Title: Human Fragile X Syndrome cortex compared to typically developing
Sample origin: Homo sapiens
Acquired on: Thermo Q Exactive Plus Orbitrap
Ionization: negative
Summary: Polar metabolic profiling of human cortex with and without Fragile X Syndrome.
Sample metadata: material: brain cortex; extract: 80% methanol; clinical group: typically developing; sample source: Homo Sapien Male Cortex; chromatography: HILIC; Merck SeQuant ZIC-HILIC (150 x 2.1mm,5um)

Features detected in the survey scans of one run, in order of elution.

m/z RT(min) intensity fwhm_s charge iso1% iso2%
304.066 5.32 3.7e4 10 - - -
236.009 5.32 3.7e4 6 - - -
458.086 5.32 3.6e4 6 - - -
223.016 5.32 3.6e4 4 - - -
131.083 5.35 1.3e5 13 - - -
270.079 5.35 9.2e4 16 - - -
187.123 5.35 8.4e4 10 - - -
290.983 5.35 7.8e4 17 - - -
230.114 5.35 7.7e4 14 - - -
252.965 5.35 7.3e4 7 - - -
424.134 5.35 6.3e4 17 1 15 11
298.990 5.35 4.6e4 16 - - -
222.011 5.35 4.4e4 20 - - -
220.146 5.35 4.3e4 4 - - -
262.226 5.35 4.2e4 4 - - -
336.898 5.35 4.0e4 4 - - -
406.903 5.35 3.7e4 29 - - -
290.990 5.35 3.6e4 4 - - -
375.104 5.37 2.3e5 12 1 22 -
272.973 5.37 2.0e5 7 - - -
129.091 5.37 1.7e5 37 - - -
162.022 5.37 1.5e5 17 - - -
92.031 5.37 1.1e5 8 - - -
172.957 5.37 1.0e5 7 - - -
237.088 5.37 8.7e4 17 - - -
218.080 5.37 7.5e4 6 - - -
411.128 5.37 5.9e4 4 - - -
324.093 5.37 5.8e4 4 - - -
252.035 5.37 5.3e4 4 - - -
308.045 5.37 3.8e4 4 - - -
446.129 5.37 3.6e4 8 - - -
366.094 5.37 3.6e4 13 - - -
450.165 5.37 3.5e4 6 - - -
271.975 5.39 1.9e5 21 - - -
132.090 5.39 1.3e5 21 - - -
200.061 5.39 9.3e4 11 - - -
182.028 5.39 8.8e4 10 - - -
226.968 5.39 7.8e4 16 - - -
393.128 5.39 5.1e4 11 - - -
366.964 5.39 5.0e4 7 - - -
475.180 5.39 4.7e4 11 - - -
429.211 5.39 4.4e4 4 - - -
347.060 5.39 4.3e4 21 - - -
300.113 5.39 3.8e4 4 - - -
425.094 5.40 9.6e4 11 - - -
355.107 5.40 6.1e4 15 1 13 -
955.914 5.42 3.0e5 10 1 36 -
917.481 5.42 1.6e5 10 - - -
264.074 5.42 1.5e5 8 - - -
84.044 5.42 1.3e5 16 - - -
315.101 5.42 1.3e5 16 - - -
114.023 5.42 1.2e5 21 - - -
301.121 5.42 8.6e4 20 - - -
444.077 5.42 7.9e4 8 1 11 -
225.089 5.42 7.5e4 4 - - -
125.046 5.42 6.8e4 8 - - -
236.105 5.42 6.1e4 42 - - -
228.089 5.42 4.8e4 4 - - -
239.105 5.42 4.5e4 4 - - -
233.191 5.42 4.1e4 4 - - -
357.089 5.42 7.6e4 24 - - -
286.056 5.44 3.7e5 10 1 19 -
208.072 5.44 3.4e5 33 - - -
235.039 5.44 8.0e4 12 - - -
213.078 5.44 6.8e4 142 - - -
115.039 5.44 6.1e4 6 - - -
267.110 5.44 5.0e4 33 - - -
269.083 5.44 4.4e4 4 - - -
240.048 5.44 3.8e4 4 - - -
364.095 5.44 3.6e4 16 - - -
372.105 5.44 4.9e4 15 - - -
201.057 5.46 3.7e5 38 - - -
917.982 5.46 1.4e5 7 - - -
233.084 5.46 1.1e5 16 1 6 -
931.497 5.46 9.5e4 17 - - -
925.718 5.46 9.1e4 16 - - -
322.041 5.46 7.9e4 12 - - -
222.016 5.46 7.7e4 16 - - -
223.009 5.46 5.2e4 16 - - -
302.052 5.46 4.1e4 3 - - -
302.060 5.46 3.6e4 4 - - -
279.060 5.47 3.3e5 28 - - -
386.132 5.49 1.5e5 11 1 13 -
186.036 5.49 1.2e5 8 - - -
133.030 5.49 1.0e5 13 - - -
97.149 5.49 8.9e4 9 - - -
274.074 5.49 7.0e4 12 - - -
229.083 5.49 4.4e4 8 - - -
321.044 5.49 3.7e4 8 - - -
917.893 5.51 3.5e5 13 1 23 -
128.029 5.51 2.1e5 6 - - -
73.028 5.51 2.0e5 37 - - -
187.015 5.51 1.4e5 11 - - -
257.089 5.51 1.4e5 13 - - -
368.108 5.51 1.2e5 16 - - -
365.091 5.51 1.1e5 12 - - -
916.897 5.51 7.5e4 8 - - -
280.063 5.51 5.5e4 18 - - -
255.223 5.51 3.7e4 4 - - -
116.070 5.53 3.8e5 54 - - -
184.097 5.53 2.7e5 24 - - -
217.052 5.53 1.2e5 14 - - -
130.091 5.53 9.1e4 6 - - -
302.001 5.53 7.3e4 15 - - -
931.998 5.56 1.1e5 33 - - -
127.987 5.56 7.6e4 16 - - -
128.043 5.56 4.8e4 7 - - -
269.060 5.56 4.2e4 10 - - -
276.018 5.56 3.8e4 8 - - -
145.051 5.58 3.2e5 6 - - -
131.035 5.58 2.3e5 6 - - -
82.040 5.58 1.2e5 4 - - -
159.066 5.58 1.1e5 9 - - -
164.082 5.58 8.6e4 11 - - -
198.078 5.58 7.3e4 6 - - -
265.094 5.58 4.4e4 23 - - -
128.029 5.61 2.8e5 9 - - -
150.016 5.61 2.6e5 31 - - -
247.063 5.61 1.7e5 11 1 14 -
915.863 5.61 1.2e5 14 - - -
182.027 5.61 9.9e4 10 - - -
246.067 5.61 4.3e4 11 - - -
190.009 5.61 4.2e4 9 - - -
220.178 5.61 3.7e4 11 - - -
218.080 5.63 9.2e4 16 - - -
141.091 5.63 4.1e4 6 - - -
168.014 5.63 3.9e4 13 - - -
893.912 5.63 3.8e4 13 - - -
196.072 5.65 3.2e5 34 - - -
130.081 5.65 1.1e5 10 - - -
117.054 5.65 5.7e4 17 - - -
507.146 5.65 4.4e4 21 1 23 -
164.115 5.65 3.9e4 7 - - -
135.044 5.65 3.7e4 10 - - -
77.968 5.65 3.5e4 6 - - -
89.020 5.68 3.0e5 7 - - -
289.056 5.68 1.3e5 21 1 18 -
91.099 5.68 1.2e5 6 - - -
128.046 5.68 9.7e4 16 - - -
419.102 5.68 5.1e4 24 - - -
181.036 5.68 4.8e4 14 - - -
96.968 5.68 4.3e4 17 - - -
280.079 5.68 4.3e4 5 - - -
209.076 5.68 4.1e4 10 - - -
543.141 5.68 3.8e4 16 - - -
113.060 5.68 3.7e4 10 - - -
128.081 5.70 1.3e5 17 - - -
130.082 5.70 7.0e4 6 - - -
93.016 5.70 4.1e4 17 - - -
557.137 5.71 7.1e4 17 - - -
396.116 5.72 3.3e5 20 1 17 -
129.031 5.72 2.3e5 26 - - -
128.041 5.72 1.4e5 11 - - -
322.114 5.72 1.2e5 23 - - -
130.091 5.72 1.1e5 13 - - -
535.155 5.72 1.1e5 16 - - -
247.093 5.72 8.0e4 32 - - -
105.437 5.72 7.4e4 13 - - -
336.105 5.72 3.6e4 15 - - -
221.012 5.73 1.0e5 4 - - -
402.152 5.73 8.1e4 27 1 28 -
128.029 5.75 3.5e5 13 - - -
130.038 5.75 3.4e5 24 - - -
418.098 5.75 2.1e5 26 - - -
149.046 5.75 1.4e5 6 - - -
127.987 5.75 1.2e5 17 - - -
178.071 5.75 9.2e4 23 - - -
269.078 5.75 9.0e4 19 - - -
267.059 5.75 5.5e4 20 - - -
330.070 5.77 4.2e4 19 1 29 -
98.210 5.77 3.9e4 11 - - -
267.089 5.78 4.3e4 23 - - -
131.035 5.80 3.0e5 4 - - -
145.051 5.80 2.8e5 7 - - -
120.056 5.80 2.5e5 6 - - -
171.067 5.80 2.4e5 7 - - -
118.040 5.80 2.2e5 6 - - -
157.051 5.80 1.9e5 6 - - -
121.051 5.80 1.7e5 6 - - -
105.045 5.80 1.7e5 7 - - -
147.066 5.80 1.4e5 10 - - -
116.049 5.80 1.2e5 7 - - -
268.071 5.80 1.1e5 21 - - -
198.078 5.80 9.0e4 6 - - -
184.062 5.80 6.4e4 7 - - -
146.071 5.80 6.3e4 7 - - -
189.077 5.80 6.2e4 9 - - -
225.089 5.80 5.6e4 7 - - -
228.089 5.80 4.6e4 4 - - -
214.072 5.80 3.9e4 6 - - -
138.066 5.80 3.7e4 6 - - -
165.990 5.80 3.6e4 21 - - -
121.028 5.82 3.3e5 96 - - -
119.034 5.82 2.1e5 21 - - -
257.078 5.82 1.3e5 17 - - -
141.091 5.82 5.4e4 124 - - -
74.992 5.82 5.1e4 21 - - -
186.114 5.82 4.3e4 20 - - -
229.048 5.82 3.7e4 29 - - -
137.060 5.82 3.6e4 17 - - -
